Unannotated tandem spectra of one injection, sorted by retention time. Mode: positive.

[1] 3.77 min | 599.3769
102.0521: 16
110.0703: 22
120.0825: 26
138.1077: 14
167.1235: 15
183.1457: 42
187.1426: 22
189.1208: 25
201.0936: 17
211.1438: 46
212.1499: 16
215.1411: 67
216.1387: 24
225.1326: 18
256.1367: 17
286.1785: 100
292.1297: 16
344.1564: 14
356.6660: 14
386.1661: 14
441.1560: 15
488.2558: 17

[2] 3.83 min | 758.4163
86.0962: 6
87.0718: 4
173.0940: 4
187.1082: 100
188.1110: 15
213.1534: 5
215.1420: 6
288.1559: 22
288.1933: 6
289.1575: 6
401.2420: 8
544.3278: 5
545.3036: 4
558.8165: 5
642.8744: 4
656.8832: 4
665.3675: 11
666.3657: 6
724.7730: 4
749.9176: 5
750.4225: 6
758.4182: 5

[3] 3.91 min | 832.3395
84.0472: 12
229.1564: 100
230.1624: 20
232.9017: 13
328.2270: 11
335.0858: 11
340.1994: 10
351.6901: 10
369.2571: 11
389.2081: 12
416.7118: 10
444.2489: 12
445.8229: 10
446.2679: 11
449.2333: 11
458.2395: 12
518.2566: 10
541.2246: 11
639.2045: 17
640.0421: 10
645.3036: 11
729.3875: 12

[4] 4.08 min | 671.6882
120.0805: 16
126.0931: 15
212.1416: 17
229.1190: 17
230.1191: 15
263.1393: 100
264.1438: 47
284.1964: 16
296.1727: 19
298.1979: 21
313.2007: 17
338.1932: 17
355.2779: 17
390.2466: 16
425.1348: 21
441.2473: 20
480.8908: 18
520.2562: 16
539.2482: 17
561.7541: 15
585.3036: 28
660.2853: 16

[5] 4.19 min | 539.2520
169.1362: 16
172.0725: 17
215.1379: 22
230.1641: 19
235.1132: 15
249.1251: 17
263.1396: 100
264.1404: 29
282.1824: 16
326.8046: 22
375.1897: 14
382.2844: 15
395.4746: 14
422.1626: 17
429.2538: 14
441.7815: 13
443.1907: 15
445.2436: 23
457.2524: 14
472.2117: 13
492.2335: 14
533.7538: 20

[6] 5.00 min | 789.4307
159.1066: 12
229.1574: 100
229.2096: 11
230.1575: 13
259.1614: 11
323.1430: 11
373.1481: 34
412.2808: 13
437.1943: 17
458.2361: 24
459.2448: 21
464.3452: 14
486.2301: 17
488.3029: 13
591.0115: 11
602.0322: 11
605.5389: 11
606.5422: 13
632.0517: 11
668.3706: 19
682.3507: 17
683.3655: 13

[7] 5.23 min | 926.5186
96.9238: 10
189.0565: 10
219.1649: 10
227.1615: 10
250.9110: 9
260.1638: 11
272.1327: 9
295.1679: 10
337.9485: 9
421.2569: 12
437.2003: 11
510.2755: 13
652.3515: 10
696.9813: 10
713.6951: 10
775.0198: 11
899.6080: 10
921.9131: 9
922.0077: 100
922.1143: 14
923.0153: 83
924.0101: 32

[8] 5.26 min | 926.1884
79.0184: 7
187.0611: 6
291.1891: 7
339.2983: 5
404.1438: 5
437.1961: 11
472.2339: 6
494.1545: 7
610.0131: 6
635.3840: 6
668.2626: 6
699.1526: 6
709.8768: 7
738.0406: 7
747.9072: 6
894.3750: 7
908.1841: 7
922.0095: 100
923.0116: 60
923.1375: 6
923.2039: 6
924.0189: 19

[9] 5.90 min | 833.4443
143.1259: 10
184.0736: 17
240.7450: 10
251.1598: 8
294.2227: 9
303.1154: 10
319.1425: 9
331.2437: 9
359.3098: 8
361.1396: 11
366.1394: 9
419.2387: 21
437.1937: 100
437.9819: 8
438.1976: 31
439.2027: 12
470.3267: 9
510.8371: 9
574.9999: 10
576.3259: 9
622.3786: 9
703.8626: 9

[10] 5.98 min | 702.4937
84.0800: 5
110.0764: 4
119.0297: 5
141.1011: 4
187.0937: 4
190.0308: 4
286.2712: 6
288.1443: 4
288.2350: 4
288.2913: 100
289.2957: 27
290.3030: 6
310.2705: 4
327.1896: 4
339.2928: 8
339.3202: 4
340.1153: 4
425.1990: 4
437.1909: 11
451.9847: 5
454.7909: 4
538.9381: 4

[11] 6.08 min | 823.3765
136.0735: 17
184.0728: 18
185.1602: 14
285.1994: 18
406.7736: 13
408.2383: 14
409.1697: 17
409.2228: 14
409.2550: 14
410.1774: 17
412.3008: 13
418.2288: 16
437.1944: 100
438.1958: 46
439.2289: 27
443.4048: 17
451.0261: 13
486.1407: 13
589.1136: 16
594.9709: 14
678.1239: 14
781.7416: 18

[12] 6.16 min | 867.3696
113.1320: 3
119.0896: 3
215.1345: 2
221.1057: 3
234.1261: 3
234.9877: 3
261.1621: 3
407.2751: 3
417.3456: 3
436.9200: 2
437.1955: 11
438.1976: 5
453.1687: 100
454.1721: 25
455.1693: 13
456.1679: 6
496.3490: 3
551.1375: 3
560.2858: 3
579.0447: 2
603.6429: 3
667.1095: 2

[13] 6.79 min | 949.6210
104.0688: 11
104.1094: 17
184.0799: 20
184.1204: 11
228.8968: 11
325.1617: 9
363.3494: 13
408.2346: 9
421.3390: 10
438.2977: 19
464.3368: 10
479.2322: 11
487.2769: 10
496.3419: 100
496.4201: 11
497.3425: 34
499.3608: 11
518.3228: 25
544.3329: 15
627.5424: 12
629.5408: 11
638.2892: 9

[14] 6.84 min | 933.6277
104.1074: 9
137.0981: 9
168.0654: 11
185.0981: 13
186.0811: 11
277.1237: 9
481.3276: 11
490.2697: 9
495.6719: 13
496.2784: 11
496.3387: 100
497.3446: 18
505.3532: 9
518.3217: 14
519.3315: 9
522.3586: 9
540.0607: 9
545.3166: 13
574.8433: 9
733.4153: 9
782.3817: 10
929.4183: 11

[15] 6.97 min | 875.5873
120.0796: 6
142.0247: 11
175.0979: 6
184.0764: 9
208.2111: 8
250.7538: 7
266.2846: 9
284.2948: 17
285.3068: 13
291.2403: 7
339.3000: 11
364.2575: 7
395.2542: 9
411.2926: 6
420.2833: 12
438.2982: 100
439.3038: 29
440.2961: 12
445.2725: 8
544.3332: 13
545.3445: 9
762.3558: 6

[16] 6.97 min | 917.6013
185.1359: 31
193.1014: 23
240.0979: 25
266.2878: 28
337.1563: 24
339.2912: 38
341.3056: 36
364.3845: 32
420.2827: 31
438.2979: 60
460.2796: 30
480.3111: 44
480.3529: 31
481.3163: 24
481.3512: 40
482.2616: 30
482.3613: 62
483.3710: 35
522.3541: 32
539.3171: 25
544.3420: 100
801.8953: 26

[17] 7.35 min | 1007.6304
82.0546: 6
132.1007: 6
184.0736: 9
185.0899: 5
295.8960: 6
310.9081: 6
341.3059: 23
342.3063: 13
343.3124: 6
349.1899: 6
463.9170: 6
464.3115: 16
482.3235: 100
482.4139: 6
483.3280: 20
504.3204: 8
506.3679: 6
508.2974: 6
524.3692: 59
525.3701: 11
526.3158: 19
600.1268: 5

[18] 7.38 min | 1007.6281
184.0776: 11
216.0683: 10
283.1211: 9
311.3075: 10
341.3049: 23
342.3072: 25
417.8448: 10
417.8976: 9
456.0677: 10
464.3076: 23
465.3142: 11
466.3359: 9
482.3199: 100
483.3303: 18
504.3029: 13
508.3058: 12
524.3688: 68
525.3794: 22
526.3770: 16
606.5517: 11
607.3206: 10
868.6961: 12

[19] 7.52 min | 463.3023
84.0811: 7
97.0999: 3
118.0838: 3
121.1032: 3
124.0146: 3
125.0284: 3
131.0630: 3
142.0695: 3
150.1396: 3
187.8775: 3
225.0407: 3
289.0998: 3
294.3160: 100
294.3631: 5
295.3190: 7
312.3259: 17
313.3261: 5
359.0044: 3
377.2049: 4
392.2962: 5
448.3155: 5
463.3042: 53

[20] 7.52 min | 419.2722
86.0951: 15
95.0483: 16
98.8550: 15
107.0854: 15
108.0916: 15
118.0686: 14
121.0682: 12
121.1054: 12
142.0624: 13
143.0854: 13
155.0146: 15
157.0669: 12
184.0661: 22
198.1304: 15
200.0882: 13
204.9794: 12
221.1882: 12
229.0107: 13
273.1139: 14
282.2494: 14
334.1715: 13
419.2773: 100

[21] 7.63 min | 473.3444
81.0689: 17
89.1016: 13
108.0813: 14
140.0637: 12
155.0629: 11
177.1183: 13
193.0459: 12
197.1300: 15
206.1536: 12
207.0822: 10
211.1468: 11
236.1559: 11
251.1597: 11
258.2882: 14
267.1776: 10
280.1494: 12
290.1418: 14
293.1733: 12
365.1774: 18
447.9324: 11
471.3611: 13
473.3483: 100

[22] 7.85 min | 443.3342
53.9147: 13
83.0847: 15
95.0852: 11
101.0710: 13
118.0851: 12
132.0458: 13
132.1052: 18
140.0440: 10
142.9429: 14
156.0697: 12
175.1478: 11
177.0894: 10
183.1156: 10
184.0717: 12
193.1206: 10
194.1330: 10
225.0693: 10
228.1995: 10
229.1223: 21
259.1678: 10
298.9504: 10
443.3361: 100

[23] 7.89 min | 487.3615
86.0952: 8
98.0996: 9
99.0093: 9
103.1279: 10
113.0981: 13
151.0740: 9
157.9702: 8
185.0790: 11
189.0565: 9
213.1527: 9
219.1944: 9
225.0802: 9
237.1468: 9
237.1927: 8
254.1773: 9
264.1193: 9
305.1202: 9
376.2613: 11
377.7279: 11
385.1430: 9
484.5596: 10
487.3620: 100

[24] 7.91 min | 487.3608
96.0802: 8
97.0452: 10
118.0872: 9
121.0684: 7
143.1212: 8
144.0168: 7
161.1415: 7
164.1048: 7
165.0535: 7
179.0709: 7
180.1339: 8
189.0839: 8
200.1643: 9
207.0638: 7
247.1405: 10
257.1842: 7
290.2029: 8
396.2069: 7
414.3376: 8
429.3409: 7
484.4154: 7
487.3607: 100

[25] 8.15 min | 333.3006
104.0161: 18
105.0730: 17
107.0876: 13
109.0673: 11
113.0960: 10
127.0011: 17
129.0682: 16
132.0824: 9
135.1268: 10
145.0947: 11
150.0882: 12
183.1048: 11
183.1236: 15
191.1395: 10
193.0571: 13
195.0869: 10
201.1245: 12
212.2345: 10
221.1500: 10
224.1297: 100
226.7693: 12
234.1352: 14

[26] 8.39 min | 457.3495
93.0704: 8
104.0851: 9
111.0464: 9
129.0571: 9
152.0801: 8
163.1184: 10
166.0767: 8
174.1531: 18
181.1657: 10
186.1408: 9
208.0965: 8
261.1526: 9
262.1365: 8
263.1094: 9
267.1260: 9
282.2832: 8
325.3075: 14
353.2544: 8
437.4855: 8
454.5078: 13
455.4975: 12
457.3507: 100

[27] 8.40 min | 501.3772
90.0613: 9
97.0296: 11
135.1176: 12
179.0073: 9
179.0658: 10
182.1245: 12
185.1198: 11
190.1214: 10
209.1157: 9
222.0557: 12
237.1134: 10
259.2128: 9
279.2755: 9
287.3253: 19
303.1550: 10
307.2040: 9
325.2477: 10
345.2009: 10
345.2822: 9
483.0736: 11
499.3297: 9
501.3760: 100

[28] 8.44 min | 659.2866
133.0872: 15
149.0675: 11
163.1120: 13
204.0860: 20
219.1698: 12
264.2643: 14
267.1255: 60
268.1286: 11
323.1852: 100
324.1880: 28
415.1717: 32
416.1815: 14
419.3050: 12
433.1922: 15
434.1840: 20
471.2388: 32
489.2484: 11
520.5154: 11
527.2982: 29
583.3635: 10
639.3165: 18
659.2863: 53

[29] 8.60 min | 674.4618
184.0747: 53
219.1780: 14
267.1247: 100
268.1264: 12
280.2693: 10
323.1873: 99
324.1902: 27
379.2497: 15
415.1751: 55
416.1711: 13
433.1838: 36
434.1853: 16
471.2397: 31
472.2398: 10
489.2496: 24
490.2506: 14
491.2490: 10
527.3005: 58
528.3000: 27
581.2460: 26
616.3777: 9
637.3073: 28

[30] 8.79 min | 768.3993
93.0743: 4
109.0974: 5
125.0030: 8
130.0987: 5
132.1025: 23
133.1064: 6
137.1307: 5
164.0068: 6
184.0748: 100
185.0782: 6
313.2704: 5
421.2516: 6
430.2873: 4
494.5690: 5
579.5283: 6
581.2372: 5
625.5228: 13
629.5470: 6
630.5513: 5
637.2999: 10
709.5145: 7
766.5752: 4

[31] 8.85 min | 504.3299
86.0325: 9
98.0327: 9
99.0588: 9
163.1188: 10
177.0901: 9
190.1220: 23
208.1317: 12
234.1260: 10
236.1280: 17
249.1446: 16
251.7210: 10
254.1503: 9
264.2034: 10
305.1760: 14
332.1854: 12
341.3189: 9
388.2451: 10
392.2029: 17
444.3052: 25
445.3109: 9
502.3114: 16
504.3307: 100

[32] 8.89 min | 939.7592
105.0994: 11
107.0875: 10
117.0901: 9
124.0789: 9
124.0988: 9
138.0632: 11
142.1693: 10
204.0850: 13
274.0903: 16
283.0416: 9
366.1367: 19
367.1462: 11
455.2278: 9
600.5061: 14
601.5150: 19
602.5326: 17
602.5831: 13
604.5389: 11
657.2375: 12
882.7601: 20
937.3595: 14
939.7596: 100

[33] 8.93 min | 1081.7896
86.0989: 16
145.1067: 13
146.1094: 22
165.1174: 14
168.0834: 23
197.0466: 15
265.2708: 22
351.1093: 13
360.1282: 13
366.1359: 13
536.3898: 13
553.3906: 14
597.4759: 13
600.4992: 31
611.4973: 13
725.5610: 25
726.5628: 22
730.5486: 16
766.5795: 15
879.7399: 18
880.7479: 17
1081.7887: 100

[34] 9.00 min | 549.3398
89.0548: 31
92.9113: 22
192.1357: 30
207.0691: 38
217.1268: 39
218.1598: 34
225.0770: 62
258.1457: 31
276.1534: 31
322.1636: 37
325.0898: 22
349.2783: 21
377.1947: 64
377.2365: 28
378.2267: 29
417.1993: 21
437.2200: 35
438.2195: 26
489.3134: 47
490.3250: 22
491.3264: 31
549.3421: 100

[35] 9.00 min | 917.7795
163.1564: 28
245.2287: 45
261.2617: 25
263.2407: 39
282.3332: 25
337.2766: 48
339.2903: 44
495.5654: 35
576.5815: 32
599.5009: 100
600.4976: 61
601.5221: 100
602.5237: 49
603.6330: 25
655.5722: 31
725.5495: 36
755.6251: 38
881.7497: 65
882.7555: 40
913.7457: 60
914.7363: 72
915.7440: 34

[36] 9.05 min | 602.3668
83.0842: 11
111.0758: 10
118.1077: 12
119.0928: 12
127.0383: 11
133.0873: 10
146.0662: 10
151.1231: 14
184.0764: 10
256.1813: 12
274.1496: 15
292.1560: 41
310.1587: 17
313.1802: 12
328.1581: 11
431.2258: 10
482.3266: 10
482.5350: 10
490.2481: 11
542.3506: 36
543.3514: 16
602.3654: 100

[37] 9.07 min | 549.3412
121.1012: 10
149.0307: 9
179.0706: 13
184.0748: 11
207.0665: 13
217.1275: 14
225.0759: 20
265.0648: 21
265.2449: 10
279.1359: 12
321.0631: 10
322.1674: 17
377.1952: 21
378.2275: 15
437.2134: 34
438.2213: 11
489.3163: 43
490.3221: 10
546.1662: 12
546.3740: 15
547.3820: 15
549.3405: 100

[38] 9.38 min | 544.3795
81.0671: 13
104.8672: 15
128.0741: 13
132.1035: 13
152.0759: 17
161.0603: 19
179.0730: 32
183.0617: 18
185.0797: 36
197.0851: 16
207.0694: 33
207.1167: 13
222.7817: 13
225.0772: 87
227.0747: 21
281.1420: 37
370.2546: 17
376.3941: 100
394.4032: 31
474.3730: 23
501.3300: 13
530.3931: 23

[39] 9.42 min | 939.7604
126.0575: 8
136.1176: 8
147.1130: 9
162.0841: 9
204.0917: 7
236.1072: 7
261.2231: 9
315.2235: 7
337.2839: 15
397.1057: 7
548.1980: 7
599.5018: 18
600.5065: 13
601.5163: 11
602.5285: 18
602.5823: 7
603.5192: 11
756.1333: 7
881.7416: 7
882.7596: 11
884.7767: 8
939.7623: 100

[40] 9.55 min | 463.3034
81.0671: 9
126.0842: 11
142.0577: 8
157.0770: 11
163.1512: 10
178.1729: 16
184.0824: 8
213.0808: 10
219.0119: 11
270.2667: 8
281.1951: 10
295.1212: 10
319.1778: 10
329.2856: 8
351.1718: 22
362.7126: 9
398.6914: 8
421.2323: 9
451.2791: 10
461.3731: 16
461.4685: 9
463.3043: 100

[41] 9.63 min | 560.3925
118.0880: 22
151.0744: 31
153.0892: 25
161.0583: 20
179.0692: 45
197.0816: 100
198.0851: 25
236.1277: 22
239.0910: 24
254.1420: 17
257.0983: 22
312.1465: 16
386.2265: 24
388.2471: 29
448.2682: 41
449.2970: 17
451.2290: 23
500.3763: 20
503.3334: 17
558.2878: 18
558.3737: 52
560.3942: 95

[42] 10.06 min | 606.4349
121.1022: 19
163.1055: 15
177.0840: 16
189.1284: 20
190.1210: 24
217.1221: 58
218.1244: 14
235.1335: 67
258.1503: 50
276.1614: 82
277.1626: 43
322.1629: 75
323.1711: 29
336.1806: 56
337.1789: 19
364.1754: 23
434.2879: 68
435.2937: 32
448.3035: 22
494.3109: 30
603.5384: 14
606.4338: 100

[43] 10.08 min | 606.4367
125.0685: 32
165.1020: 16
175.1136: 16
189.1238: 22
207.0996: 16
217.0923: 18
217.1221: 22
218.1372: 15
235.1307: 33
258.1482: 50
266.2818: 18
275.1613: 15
276.1615: 46
276.2109: 15
277.1634: 32
279.1378: 19
322.1650: 100
323.1725: 25
434.2937: 48
434.3517: 16
603.4689: 15
606.4314: 64

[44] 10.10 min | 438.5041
91.0544: 10
93.0704: 9
108.0917: 12
109.0839: 12
116.0557: 10
137.1283: 11
139.1093: 9
142.1218: 10
151.1107: 12
177.0947: 13
178.1279: 11
182.1136: 9
184.0771: 19
215.1797: 11
232.2319: 10
242.2464: 15
242.2843: 16
254.2060: 10
263.2124: 10
312.3362: 9
359.3438: 9
438.4997: 100

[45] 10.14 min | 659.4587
92.0777: 13
151.0643: 12
203.1084: 13
223.1420: 26
248.1071: 13
251.1410: 14
269.1466: 16
274.1516: 13
292.1551: 14
298.3218: 10
353.2048: 13
363.2544: 10
375.2057: 12
465.3317: 13
519.3820: 12
549.3413: 12
563.5464: 16
577.4585: 18
578.4582: 15
599.4341: 30
600.4413: 15
659.4589: 100

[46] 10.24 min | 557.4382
96.0860: 8
121.1077: 7
127.1230: 8
135.1151: 10
136.1221: 9
137.0258: 8
138.1076: 8
145.1066: 11
208.1135: 7
270.2799: 9
297.2857: 8
311.2968: 16
353.2353: 8
403.3617: 8
407.4153: 10
429.3697: 9
448.2695: 8
468.4489: 8
501.4992: 9
554.8782: 9
555.5468: 13
557.4344: 100

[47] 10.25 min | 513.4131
97.1040: 2
118.0904: 2
123.0956: 2
130.1681: 2
135.1176: 2
237.2204: 2
243.2902: 2
254.2825: 3
255.2879: 2
256.2588: 2
258.2847: 2
259.2793: 2
282.3135: 4
283.3181: 4
338.3838: 2
404.9757: 2
424.8716: 2
465.7083: 2
493.5442: 2
510.5612: 14
511.5645: 9
513.4137: 100

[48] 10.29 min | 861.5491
163.1106: 13
184.0742: 16
220.1784: 11
267.1203: 14
415.1786: 100
416.1776: 28
471.2392: 98
472.2408: 42
527.3016: 87
528.3034: 35
563.2325: 26
581.2418: 41
582.2396: 14
583.3597: 17
619.2867: 22
620.2951: 21
637.2944: 19
638.2981: 14
676.3672: 14
731.4124: 21
732.4158: 18
861.5522: 22

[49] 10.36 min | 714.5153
109.0798: 10
135.0874: 9
184.0736: 100
193.0875: 9
210.0796: 12
225.0791: 17
233.0753: 9
240.2210: 10
251.0920: 22
269.1035: 15
293.1395: 11
311.1133: 10
313.2684: 15
325.1630: 12
339.2856: 13
340.2914: 10
574.9953: 10
575.5002: 35
576.5067: 10
577.4979: 18
611.4660: 16
630.3884: 9

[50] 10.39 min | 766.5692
101.0709: 5
125.0010: 5
146.9834: 4
184.0744: 100
185.0762: 11
252.1024: 4
306.1660: 8
316.1499: 5
316.2086: 4
334.1648: 9
352.1737: 11
389.3031: 4
390.2302: 4
408.2413: 4
409.2368: 4
480.3546: 4
504.3383: 4
563.5316: 5
707.5272: 4
709.5140: 9
764.5083: 5
766.5600: 5

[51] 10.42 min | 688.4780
187.0786: 6
189.0919: 7
205.0854: 10
206.0920: 6
223.1007: 11
233.0808: 19
234.0918: 7
251.0930: 100
252.0987: 12
269.1039: 81
270.1059: 10
293.1024: 6
308.1483: 9
325.1642: 27
381.2360: 6
519.2872: 9
579.3167: 10
628.4540: 7
631.4199: 29
632.4227: 6
686.4565: 16
688.4755: 59

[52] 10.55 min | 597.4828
101.0725: 9
113.1361: 7
124.0847: 6
151.0757: 9
161.0620: 12
179.0694: 14
192.1370: 14
207.0657: 22
208.1564: 6
218.1244: 7
225.0768: 100
226.0804: 13
262.1110: 13
263.1137: 10
264.1258: 45
265.1258: 16
280.1156: 8
281.1412: 13
299.1501: 9
338.1947: 11
488.2892: 10
595.4558: 41

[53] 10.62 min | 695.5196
181.0491: 8
228.1369: 17
256.1327: 30
263.2477: 8
264.1169: 8
274.1403: 12
285.1389: 8
292.1525: 16
302.1389: 36
320.1511: 100
321.1529: 20
322.1593: 12
338.1589: 8
348.2212: 9
376.2096: 21
394.2265: 14
551.3300: 10
640.4526: 9
663.4509: 11
692.4343: 13
693.5115: 11
695.5127: 10

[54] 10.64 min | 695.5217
118.0838: 8
121.1011: 6
235.0576: 7
246.1498: 8
247.1578: 5
253.0673: 6
256.1355: 13
258.1606: 6
274.1424: 14
284.1324: 7
292.1534: 8
298.0676: 7
302.1380: 12
320.1485: 100
321.1527: 24
376.2162: 11
394.2289: 6
495.2702: 9
551.3282: 8
607.3901: 12
608.3860: 8
692.4637: 8

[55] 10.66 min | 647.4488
97.0648: 13
109.1088: 10
121.1055: 10
169.0124: 11
177.1159: 12
219.0944: 14
233.0809: 11
254.0792: 14
255.0687: 12
264.2661: 11
265.2746: 13
289.2995: 12
305.2558: 12
310.0814: 10
342.2009: 10
347.1720: 11
392.3467: 11
418.2677: 13
468.2640: 11
535.3312: 15
559.5612: 10
647.4505: 100

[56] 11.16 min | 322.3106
95.0446: 12
97.0555: 16
105.0751: 19
109.0737: 16
110.0572: 15
135.0830: 16
149.0241: 11
150.0328: 17
150.1037: 16
151.1354: 15
152.1152: 14
156.0823: 14
179.1058: 17
193.1264: 11
211.0607: 11
212.0784: 13
251.9895: 14
253.2090: 12
262.1045: 12
279.2391: 11
280.1767: 17
322.3114: 100

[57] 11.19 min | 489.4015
109.0775: 68
109.1024: 84
155.0307: 51
193.1728: 60
201.1299: 76
205.0988: 58
208.1132: 72
223.1703: 56
226.0960: 59
237.1404: 57
240.1529: 56
242.2429: 49
242.2924: 69
256.2603: 63
293.2821: 61
423.9698: 59
429.3119: 60
431.4188: 52
486.3930: 59
487.2803: 63
487.3703: 60
487.4067: 100

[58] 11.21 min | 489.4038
60.9203: 99
119.0820: 51
130.1635: 59
133.0711: 59
149.1354: 53
224.2439: 52
225.1616: 53
234.2294: 60
238.2378: 51
253.1705: 56
257.2926: 57
337.3239: 67
343.2679: 66
381.2945: 51
443.3838: 59
444.2045: 75
445.3574: 85
486.4562: 60
487.1386: 59
487.3566: 88
487.4179: 100
489.4050: 67

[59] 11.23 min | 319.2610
97.0531: 63
98.0623: 69
105.0731: 72
108.0670: 78
110.0582: 85
117.0709: 82
136.0941: 78
143.0857: 84
149.0944: 55
159.1218: 74
163.1159: 55
164.1330: 80
171.0759: 70
189.1251: 57
207.1456: 82
207.1714: 67
213.1189: 54
229.1646: 74
238.1185: 100
275.2012: 80
277.1072: 61
317.1750: 69

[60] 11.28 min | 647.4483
190.1236: 17
193.0494: 31
211.0609: 12
220.1492: 11
229.0766: 14
262.1461: 9
264.2756: 15
286.1454: 26
304.1566: 12
305.1571: 15
350.1575: 12
378.2338: 11
462.2841: 9
490.3495: 15
535.3282: 20
536.3283: 13
536.3806: 9
546.4126: 15
587.4243: 9
588.4328: 8
627.5175: 9
647.4493: 100

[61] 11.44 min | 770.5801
87.1145: 15
147.0841: 10
160.0759: 13
164.0081: 19
166.0664: 11
184.0749: 100
247.2344: 13
249.1133: 11
251.0947: 20
269.1086: 21
307.0819: 11
309.2734: 11
317.1394: 12
325.0970: 10
337.2585: 11
353.2131: 12
629.5704: 11
666.5170: 12
725.5175: 17
767.6063: 10
768.5778: 19
770.5908: 12

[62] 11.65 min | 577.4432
101.0731: 13
125.1351: 13
137.1282: 10
155.0630: 15
169.1984: 12
237.0519: 14
254.2824: 22
267.8247: 10
268.2993: 11
282.3165: 26
323.3286: 13
359.2909: 10
418.3692: 11
492.5479: 16
492.5959: 12
510.5510: 19
536.5757: 28
536.6240: 12
537.5706: 24
574.4375: 12
575.4168: 13
577.4438: 100

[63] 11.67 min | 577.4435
101.0711: 13
109.1026: 12
123.0669: 16
125.0863: 14
130.1612: 13
134.0728: 11
166.0919: 13
225.0722: 13
237.2448: 17
240.2672: 16
253.1548: 14
254.2811: 15
255.1576: 12
264.2744: 12
282.3158: 23
285.2968: 13
395.2302: 14
450.5112: 13
492.5521: 14
575.2670: 11
575.4218: 16
577.4421: 100

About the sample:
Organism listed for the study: Pseudomonas aeruginosa group
Mass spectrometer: maXis
Material: sputum (uncultured)
Health: cystic fibrosis
Title: WinCF pH Experiments
